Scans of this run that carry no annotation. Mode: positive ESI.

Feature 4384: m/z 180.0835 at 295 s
Product m/z	Relative intensity [%]
44.0485	11
45.0418	12
46.0672	11
48.0151	11
56.9661	100
57.0743	11
58.8946	11
60.0717	11
61.0242	12
63.0108	11
68.0531	12
69.0398	12
83.0640	12
104.1107	12
108.0856	12
120.0841	25
121.0733	12
162.0826	12

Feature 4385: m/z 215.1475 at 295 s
Product m/z	Relative intensity [%]
42.0186	4
55.0520	4
58.0671	11
60.0837	7
69.0678	4
70.0665	15
71.0724	7
72.0807	100
72.9339	4
83.0820	4
98.0721	4
98.9788	11
100.0752	7
112.0843	7
112.9296	7
116.0740	7
128.0731	7
215.1456	19

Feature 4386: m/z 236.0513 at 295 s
Product m/z	Relative intensity [%]
56.9661	100
70.0630	67
72.0830	100
72.9591	33
78.9335	33
87.0454	33
98.9830	33
105.0664	33
105.9991	67
108.0826	67
123.0701	33
128.0747	33
131.0549	67
136.0095	100
146.0687	33
148.1107	33
154.0161	100
190.1692	67

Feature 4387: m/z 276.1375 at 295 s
Product m/z	Relative intensity [%]
54.0038	20
59.0004	20
67.0586	20
69.0725	20
70.0665	20
74.0084	20
85.0133	20
86.9930	40
93.0674	20
95.0944	20
97.0158	40
98.9774	100
107.0740	20
109.1049	20
120.1087	40
151.0653	40
154.1329	40
212.1219	40

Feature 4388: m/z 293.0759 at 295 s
Product m/z	Relative intensity [%]
44.0532	50
72.0818	50
73.0696	50
93.0715	50
98.0930	100
114.8568	50
116.0755	50
118.0904	50
121.0764	50
149.0220	50
170.0489	50
172.0892	50
173.0714	43
176.0012	50
196.1183	50
209.1278	50
243.7951	50
272.2717	50

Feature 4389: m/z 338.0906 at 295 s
Product m/z	Relative intensity [%]
43.0174	6
45.0362	6
70.0654	11
71.0736	11
72.0795	6
86.1000	37
98.9774	6
101.0603	6
104.1092	100
112.0486	6
154.0928	6
157.0693	6
160.9092	6
162.9677	6
195.1257	6
225.8419	6
258.1043	6
279.0124	17

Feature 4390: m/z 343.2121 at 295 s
Product m/z	Relative intensity [%]
70.0665	100
72.0842	23
86.0974	23
101.0688	11
104.1107	34
116.0785	11
122.0759	11
125.0644	11
127.0937	23
129.1010	23
154.0300	11
155.0905	34
157.1010	11
163.0969	23
167.1420	11
169.1064	11
172.9512	23
230.1241	23

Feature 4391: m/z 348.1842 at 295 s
Product m/z	Relative intensity [%]
60.0565	20
70.0654	60
87.1044	20
97.0753	20
98.0735	20
98.9900	20
102.9681	20
104.0576	60
112.0576	20
113.9429	20
116.0725	100
130.0769	20
133.0996	40
136.0636	100
144.9211	20
146.0670	60
158.0996	40
175.1260	60

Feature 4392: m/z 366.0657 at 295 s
Product m/z	Relative intensity [%]
41.9039	2
70.0677	69
94.0189	2
103.1250	4
110.0759	2
116.0755	100
136.0636	2
156.0459	2
203.1613	2
222.9599	2
262.0410	2
325.0550	6

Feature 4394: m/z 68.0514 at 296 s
Product m/z	Relative intensity [%]
40.0197	21
41.0396	50
42.0368	25
46.9557	21
50.6545	21
51.6304	25
51.8163	21
52.4465	21
54.1899	21
54.4209	21
54.8280	21
56.2134	21
56.8739	21
57.4562	21
58.6232	21
64.5078	25
66.2783	25
68.0520	100

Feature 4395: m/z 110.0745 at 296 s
Product m/z	Relative intensity [%]
41.0279	29
45.0013	29
47.9898	29
52.0584	29
52.9648	29
56.0523	67
57.9472	29
65.0575	29
66.0360	100
67.9014	33
70.9658	29
71.9042	29
74.0350	29
80.0499	29
81.0615	29
82.0553	33
83.0654	33
97.0311	33

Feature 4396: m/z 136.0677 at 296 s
Product m/z	Relative intensity [%]
41.0279	3
43.0313	3
45.0466	3
46.9942	3
55.0322	3
56.9661	3
65.0405	28
66.0508	3
67.0299	7
77.0396	7
79.0559	3
91.0556	100
92.0305	10
94.0435	10
107.0493	10
109.0139	10
119.0361	58
136.0669	17

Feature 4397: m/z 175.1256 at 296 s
Product m/z	Relative intensity [%]
41.0387	5
56.0513	8
60.0565	10
70.0666	20
84.0455	100

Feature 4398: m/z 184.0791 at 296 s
Product m/z	Relative intensity [%]
56.0513	7
60.0837	5
70.0642	7
71.0748	7
82.9988	75
84.0455	10
86.1014	25
91.0583	7
92.0575	5
93.0471	20
95.0643	18
98.9873	12
101.0095	12
101.9737	7
110.0715	100
111.0053	17
120.0595	5
125.0016	23

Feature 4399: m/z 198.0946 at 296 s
Product m/z	Relative intensity [%]
83.0615	6
93.0471	4
95.0643	8
98.9775	8
110.0745	100
152.0863	2
156.0811	7

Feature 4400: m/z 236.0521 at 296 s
Product m/z	Relative intensity [%]
51.9125	9
56.9661	27
72.9555	9
83.0667	9
84.9615	9
93.0458	36
95.0657	9
98.9775	27
101.0632	9
105.9977	9
110.0745	100
121.0285	9
122.1008	9
124.1232	9
136.0128	36
147.0965	9
151.9996	9
154.0249	9

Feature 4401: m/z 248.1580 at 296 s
Product m/z	Relative intensity [%]
59.0501	22
60.0848	11
70.0607	11
71.0594	11
71.9531	22
72.0795	11
81.9980	34
84.0404	11
85.0315	100
86.0075	11
87.0442	22
94.9328	22
100.9389	22
103.0366	22
116.0650	11
118.0721	11
128.9526	11
205.9775	22

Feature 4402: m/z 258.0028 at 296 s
Product m/z	Relative intensity [%]
54.9874	5
70.0666	9
85.0302	5
86.0635	14
97.0339	9
98.9775	100
103.0409	5
104.1064	5
112.0799	5
116.0740	9
125.0063	5
133.9620	5
137.0786	5
140.0647	5
143.0897	5
155.0311	9
157.0236	5
162.1561	5

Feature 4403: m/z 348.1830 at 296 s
Product m/z	Relative intensity [%]
56.0513	20
60.0587	20
70.0677	40
71.0878	20
84.0455	20
86.1014	60
98.0707	20
98.9845	60
101.0632	20
104.0577	40
108.0681	20
112.0829	20
115.0874	40
136.0686	80
158.1014	40
175.1242	100
198.0638	40
348.1806	60

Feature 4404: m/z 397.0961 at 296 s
Product m/z	Relative intensity [%]
70.0689	33
97.0297	33
100.0767	67
116.0786	33
132.1060	67
169.1010	33
177.1068	33
189.1107	33
213.1323	100
225.1878	33
235.1162	33
242.0976	29
242.8766	29
244.0191	29
270.9771	33
284.1251	33
324.0779	100
354.3598	33

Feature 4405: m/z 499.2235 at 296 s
Product m/z	Relative intensity [%]
88.1121	24
116.0740	12
136.0800	100
160.9058	12
169.0663	24
195.0845	24
213.0934	47
223.1174	24
235.0775	12
236.9039	12
251.1193	24
252.2608	12
252.9331	12
269.0903	36
293.1694	12
330.1655	12
334.1458	12
338.1473	24

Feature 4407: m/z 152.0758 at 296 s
Product m/z	Relative intensity [%]
42.9419	11
45.0381	11
46.9769	11
56.0502	69
61.0166	12
62.0130	12
63.0074	100
65.0394	12
77.0446	12
78.0396	12
79.0447	12
81.0628	12
106.0483	12
107.0755	37
122.0635	12
129.8447	12
134.0678	25
152.0776	12

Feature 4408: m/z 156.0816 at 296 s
Product m/z	Relative intensity [%]
42.0350	10
44.0523	11
56.0513	11
56.9651	33
68.0439	11
69.0457	22
72.0819	11
81.0476	22
82.0553	22
83.0628	56
85.0820	11
86.0596	11
93.0471	45
95.0657	11
97.0505	11
110.0745	100
118.0645	11
129.0771	11

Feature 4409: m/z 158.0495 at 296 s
Product m/z	Relative intensity [%]
41.0396	40
42.0350	20
44.0495	20
56.0481	40
56.9651	20
57.0733	20
57.9355	20
58.0639	20
70.0666	80
71.0677	40
71.9507	20
72.0831	40
84.0494	100
95.0588	20
97.0491	20
98.0958	20
98.9761	20
117.0892	20

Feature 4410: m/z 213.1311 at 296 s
Product m/z	Relative intensity [%]
70.0666	100
72.0783	2
83.0705	2
98.0624	6
116.0756	20
173.8563	2
197.0997	2

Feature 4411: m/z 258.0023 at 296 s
Product m/z	Relative intensity [%]
70.0677	31
74.0508	6
86.0648	6
98.9761	100
104.1093	6
116.0725	6
129.9360	6
152.0585	6
155.0346	6
156.0354	6
157.0165	6
177.8950	6
180.0478	6
198.0697	17
209.1157	6
213.1303	6
215.9566	6
223.9726	6

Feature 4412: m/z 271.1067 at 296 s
Product m/z	Relative intensity [%]
40.9613	12
44.0392	12
98.9789	35
104.0949	12
111.0809	23
134.0678	35
136.0800	12
138.0033	12
149.0752	12
150.0583	59
152.0759	100
156.0758	12
158.0113	12
162.0881	12
163.0934	12
175.0963	23
176.1020	35
219.0822	23

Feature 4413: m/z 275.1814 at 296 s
Product m/z	Relative intensity [%]
45.0343	33
46.0634	33
70.0713	33
71.0582	33
72.0819	67
94.9041	33
98.9789	67
100.0204	33
115.0920	33
116.0725	100
126.0992	33
142.0861	67
144.1052	33
155.0329	33
158.1350	67
176.0964	33
188.1071	67
203.1514	100

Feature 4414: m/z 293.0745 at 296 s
Product m/z	Relative intensity [%]
60.0456	33
62.0384	33
72.0795	67
73.0852	33
81.0501	33
116.0559	33
118.0904	67
119.0944	33
130.0530	33
131.0888	33
131.8300	33
176.8768	100
181.9441	33
192.8493	33
194.1200	29
194.8863	29
232.1797	33
247.1045	33

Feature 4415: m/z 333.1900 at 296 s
Product m/z	Relative intensity [%]
46.0520	3
70.0666	3
73.8852	3
86.0974	100
87.0573	6
108.0476	3
115.0482	3
130.0498	3
132.0560	3
133.9116	3
136.1620	3
142.0610	3
143.1183	10
159.0801	3
170.8581	3
176.8861	3
199.0975	3
256.0269	6

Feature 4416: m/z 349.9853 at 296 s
Product m/z	Relative intensity [%]
48.9969	33
70.0666	33
75.0068	33
86.0961	67
99.8603	33
111.0823	33
115.0573	33
120.0241	33
121.0393	33
126.0455	33
130.1026	33
147.0812	33
176.8376	33
178.8824	33
187.8739	33
191.9896	100
217.9666	33
232.8419	67

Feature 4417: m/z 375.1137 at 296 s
Product m/z	Relative intensity [%]
70.0701	33
71.0902	33
86.0648	33
116.0725	67
133.0494	33
155.0819	33
168.9365	33
176.8824	100
191.9935	33
204.9099	33
227.0920	33
231.0760	33
241.0578	33
241.1582	33
250.8098	33
256.9971	33
264.2845	33
276.8360	67

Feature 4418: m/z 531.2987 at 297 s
Product m/z	Relative intensity [%]
56.9672	25
86.0974	75
95.0629	25
101.0731	25
116.0740	25
171.0805	25
176.8824	25
178.8767	25
182.1015	25
228.1458	50
272.1745	50
329.1933	50
370.2323	50
380.2039	75
398.2245	100
416.2322	75
495.2741	50
513.2906	50

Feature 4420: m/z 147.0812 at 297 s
Product m/z	Relative intensity [%]
44.0505	36
55.0198	36
56.0535	18
62.9239	18
64.9273	100
65.0395	36
72.0474	54
77.0423	18
84.0857	54
86.0663	36
90.0502	18
91.0558	54
93.9115	18
101.0776	18
102.9341	36
103.0625	18
105.9516	18
119.0640	18

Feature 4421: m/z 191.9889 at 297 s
Product m/z	Relative intensity [%]
40.0438	9
44.9128	9
46.0664	11
51.9247	9
53.8976	9
56.0493	9
59.0308	9
59.9946	9
64.9296	9
66.0350	9
68.9501	9
74.0316	11
77.0275	11
84.0483	100
101.0634	22
112.0326	11
119.0563	11
120.0798	11

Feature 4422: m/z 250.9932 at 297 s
Product m/z	Relative intensity [%]
57.0331	20
59.0556	20
70.0538	20
94.9344	40
102.9241	17
107.0946	17
161.0773	17
171.9956	17
173.1033	17
174.0365	17
174.8978	17
176.8846	100
177.0155	17
180.9355	17
189.7746	20
192.1595	20
196.9739	40
223.9899	100

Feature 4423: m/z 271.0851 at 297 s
Product m/z	Relative intensity [%]
110.0835	15
123.0736	15
134.0648	46
148.0734	15
149.0807	15
150.0397	15
152.0779	100
154.0182	15
156.0428	31
163.0830	15
170.0493	15
175.0948	31
176.1024	61
176.8753	15
205.0713	15
219.0827	31
225.0955	15
237.0970	15

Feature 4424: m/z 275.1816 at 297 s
Product m/z	Relative intensity [%]
71.0655	20
94.9357	40
98.0988	40
98.9763	40
99.9827	40
115.0892	60
116.0743	20
118.0876	20
152.0779	20
155.0367	40
176.8846	60
188.0920	40
203.1579	100
205.1277	40
207.7547	20
212.0631	20
240.0578	20
275.1812	40

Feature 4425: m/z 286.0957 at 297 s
Product m/z	Relative intensity [%]
54.9177	33
81.0819	33
83.0732	33
123.0813	33
138.0614	33
140.0667	33
149.0790	67
150.0604	100
152.0727	100
156.0182	67
165.0740	67
166.0830	67
175.0669	33
182.0298	33
197.0508	67
213.0405	33
217.2767	33
220.0865	33

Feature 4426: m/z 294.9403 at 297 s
Product m/z	Relative intensity [%]
46.0654	33
108.8997	33
116.0682	33
136.0656	33
136.9391	100
157.9940	33
166.0794	33
178.8790	67
179.8276	29
180.1066	33
181.9749	29
184.1444	33
188.0439	29
194.0029	29
196.9936	33
217.9754	33
226.8765	33
243.2431	33

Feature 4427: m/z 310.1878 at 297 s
Product m/z	Relative intensity [%]
55.0375	3
57.0713	6
70.0679	21
98.0696	6
116.0788	6
122.0746	81
123.0751	35
126.0584	14
140.0567	6
141.0614	6
152.0779	6
153.0569	6
170.0695	70
171.0716	100
188.0786	28
189.0840	27
213.1307	17
269.0886	6

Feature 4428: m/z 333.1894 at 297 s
Product m/z	Relative intensity [%]
59.0588	3
60.0457	3
72.0868	3
72.9305	3
86.1002	100
87.0601	3
115.0545	3
122.0715	3
123.0798	5
136.0689	3
136.9408	5
140.0567	5
143.1253	10
170.0732	5
171.0698	8
176.8809	8
188.0766	5
234.8754	5

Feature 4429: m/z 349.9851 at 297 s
Product m/z	Relative intensity [%]
55.0709	33
64.9432	33
71.0915	33
72.0629	33
86.1028	67
101.0634	33
147.0883	33
169.0885	33
176.0576	33
176.8828	33
178.8846	67
187.8705	33
191.9958	100
212.2187	29
213.1102	29
215.2183	29
215.7733	29
329.8471	33

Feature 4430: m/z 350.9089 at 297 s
Product m/z	Relative intensity [%]
44.9599	33
94.9330	100
191.9900	33
193.0000	33
207.0342	29
211.9588	29
212.8354	29
214.0385	29
214.8597	29
215.2368	29
216.7984	29
218.0397	29
219.0348	33
219.9968	29
220.8586	29
252.9270	33
270.9453	33
282.0709	33

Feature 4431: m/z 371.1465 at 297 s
Product m/z	Relative intensity [%]
57.0734	67
73.0481	67
101.0634	100
111.0470	67
129.0615	67
141.0230	67
147.0645	33
176.8828	100
183.1198	33
189.8443	33
216.0665	33
228.8622	29
230.0778	29
308.7800	33
322.1057	33
324.3114	33
338.0834	33
371.1450	67

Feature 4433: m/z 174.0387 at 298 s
Product m/z	Relative intensity [%]
43.0194	4
45.0354	9
50.9190	4
52.9045	4
53.8935	4
58.9984	9
70.0691	9
71.0619	9
74.0074	4
87.0430	4
96.0468	4
98.0918	4
101.0211	100
116.0743	9
125.0553	4
128.0321	9
147.0287	4
169.8899	4

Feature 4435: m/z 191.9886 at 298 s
Product m/z	Relative intensity [%]
41.0397	33
56.0545	33
57.0416	29
59.0513	29
60.0142	29
61.9589	29
68.0916	29
69.0482	29
73.0241	29
75.9765	29
76.0782	29
83.0655	33
84.0483	33
93.0514	33
110.0762	100
111.0100	33
120.0829	100
121.0411	33

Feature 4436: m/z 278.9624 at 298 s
Product m/z	Relative intensity [%]
57.0713	20
98.9847	2
121.0334	3
149.0292	100
176.8828	2
178.8771	6
201.0520	13

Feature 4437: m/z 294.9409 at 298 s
Product m/z	Relative intensity [%]
57.0703	25
71.0501	25
136.9457	50
149.0309	100
178.8903	75
187.2199	21
187.9591	21
189.9605	21
192.9083	21
194.8730	25
194.9986	21
195.9791	21
196.1956	21
196.8043	21
198.8284	25
201.0540	50
232.9067	25
279.1094	75

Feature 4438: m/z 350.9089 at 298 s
Product m/z	Relative intensity [%]
73.9856	33
94.9330	100
109.9686	33
122.0545	33
139.0804	33
176.8772	67
236.0399	29
240.7856	29
241.0932	29
241.9341	29
242.2009	29
243.0612	29
243.1642	29
245.1383	29
247.8434	29
248.1909	29
251.0018	33
292.2851	33

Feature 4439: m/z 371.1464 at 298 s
Product m/z	Relative intensity [%]
57.0724	25
67.0243	25
101.0663	25
111.0470	50
112.9015	25
129.0519	50
170.0273	25
176.8828	100
246.2861	25
256.1264	21
259.0474	21
259.3234	21
260.7080	21
261.8666	21
262.7065	21
289.1819	25
319.3422	25
368.2536	25

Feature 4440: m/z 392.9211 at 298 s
Product m/z	Relative intensity [%]
94.9275	16
118.0586	16
135.1050	16
136.9440	100
176.8809	31
178.8865	31
194.8750	16
242.7501	13
242.9604	13
243.1160	13
248.2972	13
250.0564	13
252.7594	13
252.9582	13
257.9357	13
258.0757	13
261.2938	13
376.2170	16

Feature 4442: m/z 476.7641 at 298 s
Product m/z	Relative intensity [%]
126.1184	4
176.8846	100
178.8790	27
180.8732	4
236.9606	7
255.8454	4
278.8911	4
280.8236	4
296.9334	4
313.9580	4
314.8002	40
316.7957	7
318.8928	4
334.8070	7
370.7769	18
378.7974	4
404.9846	4
414.7549	4

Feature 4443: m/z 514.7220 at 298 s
Product m/z	Relative intensity [%]
65.9220	7
78.9549	7
176.8828	100
178.8827	14
188.1711	7
314.8077	20
316.7957	14
318.8275	14
331.7155	6
333.8126	6
334.8791	14
340.0709	6
372.7821	7
414.7463	7
416.7464	20
419.9601	7
435.1577	7
452.7042	14

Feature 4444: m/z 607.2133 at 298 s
Product m/z	Relative intensity [%]
176.8753	24
179.1347	6
180.8221	12
203.0437	6
234.9056	6
279.0226	6
293.1604	6
355.9258	6
410.9399	6
418.1046	12
420.7727	6
430.0599	6
437.9649	6
515.2932	6
533.1769	18
545.1595	6
563.1862	24
607.2221	100

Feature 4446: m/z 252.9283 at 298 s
Product m/z	Relative intensity [%]
40.9164	86
94.9411	100
96.0797	86
96.9357	86
97.0533	86
101.8830	86
123.1389	100
127.8285	100
139.0687	100
157.8578	86
159.0519	86
159.1813	100
160.0709	86
178.8863	100
191.9528	100
208.9168	100
210.9347	100
235.2630	100

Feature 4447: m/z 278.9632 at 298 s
Product m/z	Relative intensity [%]
41.0388	3
57.0734	19
65.0406	3
98.9776	4
121.0333	3
136.9422	3
149.0256	100
176.8863	6
178.8788	18
201.0558	22
266.0080	3

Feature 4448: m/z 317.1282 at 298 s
Product m/z	Relative intensity [%]
40.9623	15
57.0723	30
113.9206	15
119.0884	30
136.9488	15
142.1047	15
147.0916	15
149.0273	100
176.8770	94
178.8806	75
201.0518	30
213.0812	13
214.8244	13
215.8391	13
236.8652	15
242.1131	15
279.1021	15
305.9880	15

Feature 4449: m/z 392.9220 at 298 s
Product m/z	Relative intensity [%]
103.8844	15
110.9566	15
136.9439	100
149.0256	15
176.8788	46
177.8858	15
178.8788	61
194.8846	15
223.7478	15
289.7363	15
294.8734	15
305.8946	15
314.8372	15
332.3964	15
345.8535	15
346.6904	15
373.0395	15
375.1488	31

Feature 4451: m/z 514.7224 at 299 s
Product m/z	Relative intensity [%]
111.0380	7
122.8801	7
136.9505	7
160.9095	7
168.8837	7
176.8826	100
178.8769	26
220.9105	7
236.8976	7
255.0791	7
274.7032	7
276.0722	7
314.8023	26
316.8053	13
318.8924	13
372.7735	20
416.7603	13
452.7186	20

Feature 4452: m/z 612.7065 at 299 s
Product m/z	Relative intensity [%]
89.0486	11
99.0153	11
127.0749	11
138.9063	11
139.9318	11
176.8807	98
180.8767	22
318.9075	32
357.0823	22
370.7737	32
372.7816	22
416.7459	22
416.8722	22
426.8014	22
444.6958	22
452.7216	100
470.7342	22
577.2838	22

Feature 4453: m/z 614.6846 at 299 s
Product m/z	Relative intensity [%]
135.0640	14
173.1567	14
176.8826	100
178.8806	14
292.8737	14
314.8522	27
318.9000	27
320.8882	27
356.8673	14
358.8213	14
372.7789	14
412.8419	27
416.7373	27
416.8894	27
452.7216	55
454.7243	41
472.7182	27
508.7037	27

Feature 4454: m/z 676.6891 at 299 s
Product m/z	Relative intensity [%]
96.9205	3
176.8863	17
178.8788	3
338.8639	3
372.7654	3
374.7868	3
396.8098	3
416.7632	3
436.7917	3
452.7246	30
454.7183	36
456.7254	7
472.7335	7
508.6878	100
510.6994	10
552.6924	20
554.6799	7
633.2673	7

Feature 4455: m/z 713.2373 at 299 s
Product m/z	Relative intensity [%]
176.8826	6
178.8806	2
254.9287	2
305.3737	2
318.9200	4
364.9945	2
407.3037	2
412.6991	2
428.3300	2
435.1338	2
452.7276	4
454.7243	4
494.1773	2
508.7068	6
526.7413	2
552.7023	2
711.0543	4
713.2332	100

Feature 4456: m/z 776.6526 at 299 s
Product m/z	Relative intensity [%]
75.0312	7
176.8807	21
178.8750	7
195.8963	7
288.0404	7
345.9738	7
381.3752	7
433.1660	7
472.7549	14
508.6942	14
510.6835	35
554.6998	14
590.6234	100
591.6280	14
592.6334	14
608.6768	28
610.6651	14
713.2407	35

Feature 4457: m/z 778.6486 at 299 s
Product m/z	Relative intensity [%]
124.9781	9
136.9587	9
149.9741	9
176.8844	18
178.8750	9
214.7915	9
248.2260	9
257.0131	9
388.9378	9
403.0773	9
445.9414	9
448.7831	9
456.7134	9
458.7129	9
510.6898	9
592.6403	100
594.6571	18
610.6686	26

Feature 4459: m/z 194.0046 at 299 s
Product m/z	Relative intensity [%]
40.9650	100
41.9804	86
42.9641	86
50.8999	100
52.8953	86
53.0334	86
54.9634	86
55.9398	100
56.9365	86
57.9537	86
63.9761	86
66.0966	86
66.9977	86
73.9638	86
77.8920	86
117.0513	100
149.0565	100
177.1256	100

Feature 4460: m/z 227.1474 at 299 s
Product m/z	Relative intensity [%]
82.0236	5
84.0830	100
102.0192	5
126.0220	5
152.1037	4
156.0637	4
158.9775	4
159.1636	4
161.0949	4
161.9415	4
166.0756	4
168.0428	4
169.0792	4
170.8877	4
171.1174	5
173.1382	4
190.0029	5
198.1134	5

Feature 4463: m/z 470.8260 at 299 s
Product m/z	Relative intensity [%]
94.9343	25
108.0054	6
129.9906	6
136.9455	6
138.9212	6
176.8807	100
178.8806	12
195.2163	6
203.7630	6
235.2738	6
236.8976	6
258.8368	6
310.9939	6
316.7878	6
336.2431	6
342.9247	6
373.4549	6
383.4694	6

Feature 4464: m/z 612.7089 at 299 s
Product m/z	Relative intensity [%]
40.9380	13
63.9110	13
73.0240	13
175.8654	13
176.8826	82
178.8731	26
283.0675	13
316.8153	26
318.8849	26
370.7548	39
372.7599	52
390.7331	26
426.7985	26
444.7136	39
452.7306	100
470.7281	52
514.7121	26
556.6875	26

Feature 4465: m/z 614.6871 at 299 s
Product m/z	Relative intensity [%]
134.9513	14
156.9462	14
176.8807	100
178.8806	28
276.8947	14
298.8129	14
314.8048	28
320.8907	14
370.7683	28
396.8098	43
416.7918	28
428.7925	28
446.7074	28
452.7276	57
453.3019	28
454.7213	71
472.7090	28
508.6847	57

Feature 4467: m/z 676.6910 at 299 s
Product m/z	Relative intensity [%]
94.9356	4
113.8861	4
176.8826	49
178.8806	7
221.9289	4
250.1761	4
364.7582	4
370.7656	11
372.7735	7
452.7156	38
454.7063	31
456.7134	7
470.7372	7
472.7487	11
508.6815	100
510.6676	18
552.6891	19
570.7248	7

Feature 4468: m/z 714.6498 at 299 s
Product m/z	Relative intensity [%]
101.9327	11
175.8001	11
176.8807	75
178.8806	23
196.0989	11
211.9442	11
267.1599	11
314.8023	11
343.1147	23
396.8042	23
452.7246	34
454.7123	57
508.6942	23
510.6803	75
528.7559	23
554.6799	23
590.6268	100
608.6768	23

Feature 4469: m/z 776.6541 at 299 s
Product m/z	Relative intensity [%]
47.9286	6
144.8334	6
151.1001	6
152.0725	6
176.8788	28
178.8806	17
454.7123	11
508.6942	11
510.6803	42
552.6957	23
554.7163	17
590.6371	100
591.6212	17
592.6334	23
599.6230	11
608.6733	52
610.6686	11
652.6596	11

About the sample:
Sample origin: Homo sapiens
Acquired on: ABI Sciex 6600 TripleTOF
Run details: genotype: wild type; material: breast cancer cells; strain: MCF-7; chromatography: Reversed phase; ACQUITY UPLC BEH Amide (100 x 2.1mm,1.7um)
Project: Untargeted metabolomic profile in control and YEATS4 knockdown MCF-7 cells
